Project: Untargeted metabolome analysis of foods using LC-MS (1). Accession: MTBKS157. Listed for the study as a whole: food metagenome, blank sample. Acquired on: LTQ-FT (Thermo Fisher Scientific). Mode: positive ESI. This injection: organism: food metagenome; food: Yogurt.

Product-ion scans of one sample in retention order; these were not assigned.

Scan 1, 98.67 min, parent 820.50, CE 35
311.1496,20 | 313.2687,107 | 329.2365,49 | 358.0473,24 | 460.9455,23 | 463.3574,18 | 477.5203,15 | 504.5615,21 | 549.1380,23 | 595.1406,28 | 635.1332,45 | 655.3735,24 | 699.3007,440 | 730.3906,17 | 762.9843,24 | 788.3400,46 | 803.3013,999.

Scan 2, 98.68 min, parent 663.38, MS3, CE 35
495.2134,26 | 551.3206,561 | 606.8439,90 | 607.5562,999.

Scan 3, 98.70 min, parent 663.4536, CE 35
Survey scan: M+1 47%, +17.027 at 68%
495.1141,37 | 544.3591,15 | 551.3492,463 | 607.4322,999.

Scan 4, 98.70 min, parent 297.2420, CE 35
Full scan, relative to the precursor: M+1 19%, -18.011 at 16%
127.0179,26 | 156.9570,11 | 163.1094,15 | 164.9805,11 | 167.1344,10 | 169.1432,12 | 183.1703,21 | 193.0708,19 | 197.0198,90 | 203.0116,27 | 210.8331,18 | 221.1448,25 | 224.9575,11 | 227.2731,19 | 239.1274,235 | 251.2050,16 | 253.1007,51 | 255.2467,17 | 257.1664,23 | 261.2224,30 | 279.1412,999 | 281.0519,47.

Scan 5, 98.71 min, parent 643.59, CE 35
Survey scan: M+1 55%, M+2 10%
295.8772,259 | 297.3671,440 | 333.0587,133 | 361.1657,60 | 372.1435,212 | 471.3182,100 | 483.5436,94 | 485.5580,268 | 505.4620,73 | 507.0919,379 | 508.4245,546 | 561.1074,67 | 566.7136,99 | 570.1025,145 | 571.5529,40 | 576.6185,323 | 579.6601,165 | 583.4702,217 | 593.5542,206 | 594.1661,454 | 594.7768,67 | 599.2828,289 | 607.9620,338 | 612.4073,204 | 625.1088,139 | 626.0615,999 | 643.5959,127.

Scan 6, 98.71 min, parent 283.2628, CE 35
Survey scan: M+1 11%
100.9229,187 | 107.0784,68 | 114.9913,192 | 123.0811,85 | 124.9415,19 | 135.1360,84 | 141.1061,61 | 150.9555,102 | 154.9716,36 | 161.1916,84 | 162.8585,27 | 170.9157,28 | 174.9977,49 | 197.1656,57 | 203.0013,49 | 207.0119,40 | 224.7556,50 | 249.2528,23 | 265.2419,999.

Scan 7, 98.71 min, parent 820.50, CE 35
311.1534,24 | 329.3187,26 | 357.1796,30 | 372.6587,48 | 435.1719,21 | 463.6751,35 | 477.4631,67 | 505.1389,26 | 507.2065,34 | 551.1343,39 | 577.2326,21 | 595.0367,89 | 609.5355,30 | 611.0109,61 | 655.3055,22 | 686.3721,71 | 695.5963,33 | 697.2319,179 | 699.3643,871 | 743.9564,26 | 770.6194,27 | 776.5269,34 | 777.2136,46 | 783.9869,71 | 784.6154,31 | 801.4422,23 | 802.6307,260 | 803.4185,999.

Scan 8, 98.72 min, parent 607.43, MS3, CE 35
495.4326,379 | 551.3821,999.

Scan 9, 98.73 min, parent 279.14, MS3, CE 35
84.9175,198 | 96.8868,140 | 98.8996,160 | 108.8806,164 | 110.9915,125 | 135.2949,207 | 137.0258,131 | 139.1264,49 | 144.9956,144 | 147.0585,124 | 148.9483,44 | 149.6858,73 | 152.9749,92 | 163.1538,212 | 164.9884,327 | 168.8404,92 | 173.2790,327 | 182.9878,606 | 185.0180,68 | 197.2240,92 | 200.8658,135 | 203.3459,164 | 205.2751,126 | 209.0096,77 | 217.3335,58 | 221.2319,906 | 237.1111,957 | 261.2080,999.

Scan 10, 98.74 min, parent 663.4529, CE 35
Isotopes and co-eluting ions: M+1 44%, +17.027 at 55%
495.2991,44 | 551.3281,489 | 607.3406,999 | 617.1536,11.

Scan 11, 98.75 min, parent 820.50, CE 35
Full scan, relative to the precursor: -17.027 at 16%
327.3845,26 | 329.1856,87 | 397.2081,46 | 415.4779,17 | 435.3202,12 | 476.9210,20 | 479.4847,15 | 509.0656,17 | 515.1769,13 | 521.2144,68 | 551.3605,28 | 584.6349,16 | 593.2020,23 | 595.2414,23 | 621.9023,18 | 623.5114,20 | 651.1481,17 | 672.4033,14 | 690.4585,15 | 697.1202,34 | 699.3064,567 | 730.3664,16 | 733.5655,49 | 744.4483,20 | 759.4283,35 | 785.5145,42 | 803.2462,999 | 803.8638,48.

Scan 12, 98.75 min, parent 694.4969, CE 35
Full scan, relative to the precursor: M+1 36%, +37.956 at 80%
589.4495,12 | 607.4481,47 | 663.4709,999 | 676.5673,14 | 677.4388,14.

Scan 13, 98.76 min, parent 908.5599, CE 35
269.2463,49 | 311.1552,97 | 329.2396,397 | 417.4993,118 | 477.4253,260 | 500.2869,103 | 585.8261,198 | 593.4980,82 | 742.1432,205 | 787.1580,246 | 820.5966,261 | 891.2147,999 | 899.1928,96.

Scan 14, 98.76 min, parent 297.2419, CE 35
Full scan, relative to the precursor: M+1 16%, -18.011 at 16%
107.0611,11 | 139.0748,41 | 161.0683,14 | 175.0475,12 | 196.9948,133 | 199.0373,15 | 211.1243,45 | 213.2552,32 | 221.2430,47 | 227.2318,29 | 237.0858,19 | 239.1251,242 | 241.2032,15 | 250.2826,11 | 251.0777,26 | 253.2105,52 | 261.0912,26 | 269.3008,11 | 279.1532,999 | 280.2373,20 | 288.1353,18.

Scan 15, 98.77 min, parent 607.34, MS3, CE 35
494.7810,25 | 495.4279,220 | 551.4138,999.

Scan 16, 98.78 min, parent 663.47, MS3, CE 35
495.3149,72 | 551.4156,575 | 607.3792,999.

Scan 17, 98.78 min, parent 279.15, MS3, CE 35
80.8345,64 | 83.0138,52 | 94.8735,156 | 96.9930,217 | 105.2098,60 | 107.1398,87 | 109.2202,45 | 120.9414,153 | 125.1362,81 | 146.7674,125 | 161.3144,69 | 165.1313,175 | 169.1658,140 | 173.1155,45 | 175.1353,254 | 183.0464,333 | 187.1337,127 | 203.1397,279 | 205.6432,103 | 209.1612,83 | 219.3063,53 | 221.1714,845 | 223.3265,235 | 232.8800,120 | 235.4851,150 | 237.2353,436 | 243.0934,303 | 261.2927,999.

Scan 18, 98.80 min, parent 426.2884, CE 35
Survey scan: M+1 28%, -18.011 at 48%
123.0051,24 | 137.1358,22 | 138.9532,35 | 149.0948,41 | 154.8896,21 | 164.9857,56 | 167.1715,29 | 188.9744,23 | 198.1685,32 | 216.8855,21 | 281.1302,39 | 283.9106,62 | 297.0371,30 | 299.1700,24 | 315.1828,20 | 332.2185,90 | 338.0945,52 | 341.8334,67 | 344.9303,28 | 352.2783,27 | 365.9887,20 | 377.0545,60 | 377.6767,23 | 384.9567,76 | 398.2990,116 | 402.7904,18 | 408.2223,999 | 409.3899,107.

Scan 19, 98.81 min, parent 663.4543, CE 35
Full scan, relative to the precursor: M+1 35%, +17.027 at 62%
495.2993,40 | 551.2929,494 | 607.3948,999 | 645.6127,19.

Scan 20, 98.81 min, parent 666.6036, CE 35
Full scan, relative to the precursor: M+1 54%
212.8792,105 | 234.8515,74 | 244.9111,162 | 311.3159,66 | 329.0884,120 | 357.1028,95 | 366.3635,58 | 401.3659,322 | 409.4247,63 | 416.0651,85 | 499.4515,156 | 521.5060,201 | 537.4028,385 | 553.4291,300 | 554.4259,373 | 599.4019,94 | 603.8790,162 | 607.3213,208 | 610.1680,53 | 610.9556,343 | 613.0065,85 | 620.9904,130 | 630.8078,427 | 631.4564,209 | 635.2953,358 | 648.5922,999 | 649.4174,214.

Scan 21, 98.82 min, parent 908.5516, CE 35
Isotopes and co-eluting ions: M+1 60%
269.1277,36 | 328.9700,64 | 373.1127,64 | 398.9756,64 | 415.2622,72 | 431.5207,91 | 461.3408,47 | 477.3257,162 | 484.8215,46 | 520.1113,31 | 523.2863,72 | 598.5115,37 | 611.3426,34 | 653.2006,61 | 655.4014,49 | 656.9529,33 | 663.7014,45 | 671.7585,35 | 697.8097,52 | 698.4440,79 | 710.1037,67 | 715.3461,59 | 743.5826,76 | 759.2548,41 | 787.4319,416 | 803.2772,31 | 890.5594,84 | 891.3531,999.

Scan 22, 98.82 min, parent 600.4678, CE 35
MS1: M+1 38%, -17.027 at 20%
209.1303,16 | 300.8447,40 | 375.3087,76 | 393.0044,26 | 397.3333,20 | 415.2922,41 | 421.1657,19 | 451.5264,19 | 479.0872,336 | 481.4497,13 | 515.5446,16 | 551.2589,25 | 556.8706,15 | 583.3217,999.

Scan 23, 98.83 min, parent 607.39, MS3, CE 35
209.5964,16 | 495.4199,295 | 551.2949,999 | 551.9396,12.

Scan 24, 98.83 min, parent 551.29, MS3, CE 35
384.6821,13 | 390.4088,15 | 395.4193,11 | 439.3516,58 | 495.3282,999.

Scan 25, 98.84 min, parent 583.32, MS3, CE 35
177.2773,13 | 249.0394,49 | 301.2517,91 | 311.1031,23 | 362.0854,69 | 371.4420,24 | 375.1774,180 | 407.3233,18 | 415.2718,73 | 479.0370,999 | 495.4229,51 | 564.6442,58.

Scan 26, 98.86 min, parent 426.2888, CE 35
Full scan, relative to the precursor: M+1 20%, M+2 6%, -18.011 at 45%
144.8319,36 | 187.2119,30 | 195.1645,36 | 198.8020,122 | 299.9120,19 | 339.6729,181 | 357.3022,22 | 389.8498,22 | 395.4106,83 | 408.1414,999 | 409.4641,83.

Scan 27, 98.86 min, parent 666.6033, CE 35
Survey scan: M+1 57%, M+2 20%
257.0680,125 | 280.7310,267 | 319.0681,217 | 323.3372,176 | 391.4585,112 | 392.3550,195 | 400.8505,306 | 476.0419,237 | 497.4352,145 | 498.4933,299 | 537.1473,566 | 547.2763,89 | 554.4698,113 | 583.3565,181 | 592.3052,100 | 596.2948,81 | 598.0356,187 | 599.4038,273 | 607.3030,377 | 608.3843,506 | 610.5161,999 | 613.0533,192 | 620.1223,217 | 630.7720,274 | 631.4497,150 | 648.4248,88 | 649.3187,414 | 657.0820,128.

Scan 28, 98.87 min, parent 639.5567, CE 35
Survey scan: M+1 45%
311.3200,119 | 332.7087,49 | 365.4094,141 | 371.1107,87 | 387.1649,62 | 388.7495,172 | 389.3517,999 | 390.2061,91 | 407.1967,430 | 429.8085,175 | 461.6950,65 | 463.0543,33 | 467.9969,195 | 473.2441,104 | 476.8304,61 | 487.2579,33 | 522.8246,86 | 545.5062,81 | 546.4470,43 | 551.3190,57 | 552.1188,72 | 572.6547,42 | 590.5243,100 | 603.2953,102 | 608.0120,119 | 611.6873,939 | 621.5397,733 | 622.2678,119.

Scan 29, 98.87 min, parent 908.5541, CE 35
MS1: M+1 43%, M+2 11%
294.8972,43 | 329.2469,81 | 357.1546,30 | 373.2855,25 | 401.0778,104 | 414.0486,27 | 417.4741,29 | 431.2006,49 | 440.7187,27 | 477.1755,51 | 521.0562,48 | 523.7701,21 | 571.7615,33 | 595.8243,65 | 683.1898,50 | 685.7524,23 | 699.2878,57 | 715.6009,87 | 721.3598,39 | 740.9518,22 | 759.2984,18 | 786.9040,88 | 787.6116,341 | 804.1166,21 | 818.2997,62 | 847.4396,84 | 862.5207,18 | 891.4384,999.

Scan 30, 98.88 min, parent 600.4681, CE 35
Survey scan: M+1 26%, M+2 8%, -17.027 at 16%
223.0862,32 | 235.2134,100 | 257.3065,43 | 264.9231,41 | 348.1561,55 | 374.8540,15 | 415.2500,61 | 450.4257,71 | 451.5253,33 | 477.5834,27 | 479.1140,233 | 515.3756,154 | 547.0324,30 | 565.1016,19 | 581.5199,36 | 583.1306,999 | 583.7766,41.

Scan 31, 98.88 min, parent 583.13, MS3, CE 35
212.7121,25 | 220.9541,28 | 256.9056,61 | 271.4218,12 | 285.1514,42 | 296.7192,10 | 301.0409,67 | 308.8704,86 | 333.1837,19 | 345.4451,44 | 375.0411,176 | 378.4062,31 | 479.1949,999 | 539.4095,36 | 564.4187,45.

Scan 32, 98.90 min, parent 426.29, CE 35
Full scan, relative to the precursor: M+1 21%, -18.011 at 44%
133.0146,37 | 158.9825,41 | 165.1647,21 | 169.1815,53 | 199.1016,36 | 263.1166,49 | 265.3102,27 | 272.1449,48 | 273.3373,21 | 281.1586,55 | 289.1368,54 | 332.2684,30 | 338.1302,58 | 339.2981,23 | 342.0122,60 | 343.3042,47 | 357.2585,26 | 358.3931,25 | 377.2251,38 | 380.0452,55 | 385.2419,50 | 389.4422,67 | 390.2860,68 | 390.8991,74 | 395.2480,53 | 398.1767,53 | 408.0277,999 | 409.3206,173.

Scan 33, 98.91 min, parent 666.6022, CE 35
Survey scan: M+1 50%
249.2233,999 | 250.9714,113 | 265.0828,223 | 319.1538,155 | 341.6764,153 | 349.4172,553 | 383.3817,555 | 385.4728,173 | 427.2490,261 | 452.4822,93 | 454.1706,355 | 460.3989,297 | 496.8608,285 | 522.2813,133 | 527.4885,620 | 553.3465,314 | 554.3025,781 | 584.6302,304 | 588.8444,225 | 602.9379,323 | 607.4465,435 | 609.2886,830 | 610.5068,658 | 613.6597,304 | 631.3083,103 | 635.1838,253 | 648.4894,926 | 649.5228,397.

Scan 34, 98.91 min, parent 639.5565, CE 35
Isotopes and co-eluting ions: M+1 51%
197.1448,51 | 287.1100,54 | 291.0347,26 | 296.8211,26 | 341.2129,61 | 369.1301,81 | 371.2538,274 | 389.2866,999 | 391.2200,60 | 394.2007,36 | 400.1844,24 | 406.7061,187 | 407.4825,79 | 456.3167,29 | 551.4531,159 | 553.2330,66 | 569.5137,39 | 575.5140,61 | 577.7451,113 | 583.4904,58 | 587.4158,32 | 593.4130,56 | 597.6277,37 | 604.3129,147 | 608.4180,56 | 611.4547,395 | 621.4591,884 | 622.4704,160.

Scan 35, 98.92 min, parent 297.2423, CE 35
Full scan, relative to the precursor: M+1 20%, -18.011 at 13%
96.8737,17 | 122.8486,13 | 139.1425,17 | 147.0832,12 | 183.1934,11 | 196.9165,67 | 199.2151,22 | 203.1598,19 | 211.0720,16 | 212.9756,33 | 227.1620,12 | 233.1598,13 | 237.2169,38 | 239.1517,123 | 240.9475,10 | 243.2524,16 | 251.3053,28 | 253.2617,20 | 255.1130,12 | 261.2226,21 | 279.2366,999.

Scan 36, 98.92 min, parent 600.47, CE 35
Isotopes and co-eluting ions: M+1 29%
176.8516,29 | 221.1012,16 | 301.1911,12 | 311.2070,31 | 375.2122,59 | 415.2773,60 | 421.9695,28 | 433.1702,14 | 468.0128,26 | 477.0118,16 | 479.1345,328 | 495.3479,32 | 512.1674,10 | 519.1649,16 | 533.4130,21 | 539.6782,22 | 551.6016,24 | 557.7314,17 | 562.3829,24 | 564.2825,11 | 569.2900,35 | 582.5474,215 | 583.3945,999.

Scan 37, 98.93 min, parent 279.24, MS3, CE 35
85.0355,45 | 97.2283,78 | 98.8858,69 | 108.9967,38 | 111.0192,33 | 116.9525,56 | 121.0353,55 | 123.0664,35 | 134.9804,54 | 137.2290,67 | 149.1386,109 | 159.1946,61 | 160.8307,67 | 163.1846,73 | 164.9383,104 | 169.1176,63 | 177.2657,74 | 187.0739,23 | 201.0870,35 | 203.2799,232 | 217.3861,43 | 221.1454,999 | 235.2812,92 | 237.1976,206 | 243.1219,191 | 244.9723,51 | 261.1425,452 | 261.7678,67.

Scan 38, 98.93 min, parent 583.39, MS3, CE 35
205.3305,41 | 212.9428,68 | 221.2263,39 | 256.7500,18 | 268.9462,25 | 271.2630,47 | 300.9287,17 | 327.2823,25 | 375.1029,268 | 385.6182,72 | 414.9677,135 | 415.6000,109 | 479.1542,999 | 485.2755,54 | 495.4623,46 | 537.5105,25 | 539.3216,58.

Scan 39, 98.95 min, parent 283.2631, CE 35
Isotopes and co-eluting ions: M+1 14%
80.8984,18 | 94.9535,42 | 96.8619,31 | 101.0536,34 | 107.1036,40 | 108.9990,67 | 114.9476,58 | 121.0835,49 | 124.9365,25 | 135.1254,119 | 139.1134,29 | 149.0329,55 | 151.1562,46 | 156.8879,43 | 164.9575,49 | 177.0930,71 | 199.1019,50 | 207.0529,19 | 213.1224,45 | 221.2377,24 | 225.0220,53 | 233.2537,20 | 237.1154,33 | 239.0669,33 | 247.1539,435 | 247.9050,31 | 265.1946,999 | 266.3177,83.

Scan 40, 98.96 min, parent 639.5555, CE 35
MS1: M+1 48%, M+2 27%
203.0374,54 | 294.2328,13 | 303.2112,25 | 333.3862,76 | 369.1122,75 | 371.3011,126 | 373.3777,18 | 387.2281,33 | 389.3400,999 | 399.1963,36 | 406.2547,54 | 425.1592,35 | 432.7371,48 | 439.7485,26 | 457.1332,22 | 471.3762,22 | 539.4011,38 | 549.1992,41 | 563.3204,14 | 567.3696,19 | 590.4533,26 | 593.3887,122 | 595.7260,19 | 611.4986,112 | 620.7278,110 | 621.5200,405 | 622.1484,27.

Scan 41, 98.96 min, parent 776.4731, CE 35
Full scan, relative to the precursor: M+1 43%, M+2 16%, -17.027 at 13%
270.9812,63 | 281.3302,39 | 287.1827,29 | 311.3185,11 | 335.3295,21 | 349.2762,15 | 375.1674,15 | 415.5045,22 | 431.3786,20 | 507.6128,12 | 508.4355,35 | 520.8779,18 | 537.8455,32 | 548.8893,27 | 551.0933,32 | 567.2018,92 | 584.1763,11 | 605.9514,18 | 611.2386,116 | 617.7792,17 | 620.6797,15 | 630.9072,17 | 655.2768,699 | 687.4391,29 | 691.6426,30 | 720.1514,15 | 758.5551,155 | 759.2140,999.

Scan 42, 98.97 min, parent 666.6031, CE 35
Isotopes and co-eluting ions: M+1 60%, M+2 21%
300.0770,110 | 337.4165,69 | 369.0775,32 | 378.0415,49 | 389.3353,126 | 415.3231,77 | 429.3622,35 | 431.2796,35 | 443.2565,69 | 445.2349,85 | 481.5073,95 | 487.7630,103 | 490.1278,52 | 499.7195,40 | 505.3270,60 | 515.5771,60 | 526.1579,208 | 527.2922,59 | 537.7277,42 | 543.6290,130 | 554.4767,40 | 565.4325,47 | 604.6132,62 | 617.4571,37 | 622.9885,35 | 625.5675,74 | 626.4943,79 | 649.6732,999.

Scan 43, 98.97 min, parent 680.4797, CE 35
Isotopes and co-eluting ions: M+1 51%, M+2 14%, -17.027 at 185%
239.1289,178 | 303.3193,244 | 377.7477,350 | 417.1874,202 | 435.5216,155 | 454.9726,178 | 480.5770,155 | 487.6973,280 | 497.2396,126 | 505.5583,163 | 507.4906,119 | 517.5202,135 | 520.1526,304 | 522.3746,137 | 534.4642,137 | 559.9681,143 | 594.5590,114 | 595.4581,161 | 606.2086,162 | 607.2215,160 | 613.4136,619 | 620.1785,131 | 631.6927,196 | 644.3339,116 | 645.3146,262 | 649.3544,238 | 662.4818,999 | 663.2523,812.

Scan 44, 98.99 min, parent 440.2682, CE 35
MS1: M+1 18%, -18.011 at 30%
147.1057,91 | 161.0654,89 | 169.0090,68 | 178.8987,114 | 187.2409,132 | 203.0928,56 | 205.0807,73 | 267.1837,125 | 277.3136,49 | 283.1934,51 | 291.3299,75 | 295.3078,68 | 312.2834,115 | 351.3264,121 | 353.2229,41 | 354.9982,68 | 357.2424,122 | 384.2489,224 | 387.0612,67 | 391.4298,76 | 403.9926,48 | 404.9037,107 | 408.3069,298 | 409.1566,97 | 409.8240,115 | 421.4035,142 | 422.3279,999 | 423.3589,125.

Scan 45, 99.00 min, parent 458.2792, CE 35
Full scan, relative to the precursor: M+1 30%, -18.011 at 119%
135.0375,52 | 155.0310,44 | 165.0911,45 | 173.1349,62 | 203.2599,59 | 245.1373,44 | 272.1407,52 | 275.0909,155 | 291.3416,64 | 292.8899,45 | 296.2067,60 | 306.2865,77 | 307.7792,52 | 323.2581,176 | 339.7300,47 | 349.8273,54 | 363.1248,161 | 387.9885,83 | 389.4454,58 | 393.9838,57 | 405.3184,49 | 409.1412,152 | 417.0971,57 | 423.2410,292 | 427.2374,127 | 439.5080,241 | 440.3042,999 | 441.2222,440.

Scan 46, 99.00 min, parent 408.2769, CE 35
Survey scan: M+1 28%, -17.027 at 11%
120.9041,56 | 139.0436,56 | 143.0796,73 | 169.0467,82 | 173.1366,68 | 207.2655,89 | 222.0651,81 | 231.1251,111 | 235.9999,166 | 239.2264,60 | 248.9196,79 | 268.0497,100 | 271.2314,67 | 292.7356,58 | 335.3794,138 | 336.9802,84 | 341.3400,298 | 343.3463,364 | 348.0513,50 | 355.4027,133 | 358.9854,69 | 362.0313,82 | 367.1611,41 | 372.9981,174 | 376.2968,135 | 377.1256,262 | 390.3610,999 | 391.2683,88.

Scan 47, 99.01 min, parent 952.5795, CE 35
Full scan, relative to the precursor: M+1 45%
329.2333,20 | 353.2211,21 | 430.7963,134 | 440.9729,73 | 477.4469,65 | 485.1899,45 | 521.0497,20 | 534.5151,20 | 554.7248,57 | 683.2843,75 | 701.5331,149 | 727.5511,83 | 741.1932,37 | 759.6395,44 | 775.1312,173 | 810.6248,52 | 831.4224,170 | 934.1841,60 | 935.4444,999 | 936.1857,304 | 937.1565,41.

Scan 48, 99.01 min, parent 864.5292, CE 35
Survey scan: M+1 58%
271.2050,21 | 327.1822,18 | 329.3047,55 | 353.3727,23 | 373.1073,47 | 419.0663,32 | 441.3318,26 | 477.3259,82 | 485.4459,20 | 508.4822,36 | 518.6776,117 | 521.2917,46 | 548.9064,32 | 627.4452,47 | 633.5073,32 | 639.2643,54 | 653.4975,32 | 659.5787,45 | 699.8275,25 | 743.4016,470 | 759.2129,23 | 803.6708,55 | 815.0483,46 | 818.2116,31 | 821.6133,38 | 829.1698,98 | 846.3495,136 | 847.3208,999.

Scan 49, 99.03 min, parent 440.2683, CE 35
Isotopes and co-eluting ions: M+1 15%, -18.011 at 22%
141.0896,101 | 158.8510,174 | 162.9487,310 | 205.2395,152 | 208.8855,96 | 255.2377,83 | 267.1034,210 | 271.2025,436 | 277.1294,96 | 281.0716,193 | 289.1865,80 | 295.0817,84 | 306.2120,142 | 328.2244,35 | 350.1394,37 | 355.2095,70 | 405.2197,61 | 408.2758,311 | 408.9800,176 | 411.8744,87 | 422.2799,999.

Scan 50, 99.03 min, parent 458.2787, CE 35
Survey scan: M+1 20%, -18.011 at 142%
135.0004,52 | 149.1513,42 | 174.1005,62 | 177.1559,59 | 182.2234,92 | 193.1118,74 | 205.0768,173 | 206.8006,99 | 289.9492,48 | 325.3532,41 | 335.1265,99 | 353.1908,44 | 366.2512,94 | 369.2335,53 | 371.4513,111 | 391.0605,90 | 398.4791,77 | 409.1158,260 | 413.3653,132 | 415.3687,59 | 416.2934,49 | 417.1290,78 | 422.2918,176 | 423.2772,67 | 427.3568,90 | 439.3934,621 | 440.3064,999 | 441.2275,462.

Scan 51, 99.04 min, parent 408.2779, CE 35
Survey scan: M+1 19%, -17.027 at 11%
125.0085,278 | 133.0136,97 | 146.8471,161 | 151.0137,164 | 162.8284,141 | 164.8634,102 | 190.9923,141 | 200.0699,162 | 201.2013,102 | 209.1995,93 | 236.2413,97 | 238.9798,163 | 257.1327,102 | 257.9761,106 | 268.9301,131 | 281.2407,297 | 285.3471,109 | 319.0812,181 | 341.4148,225 | 355.0488,272 | 359.2642,271 | 364.2166,138 | 367.2131,285 | 372.9773,370 | 376.6680,97 | 377.3011,839 | 389.9235,999 | 391.3672,751.
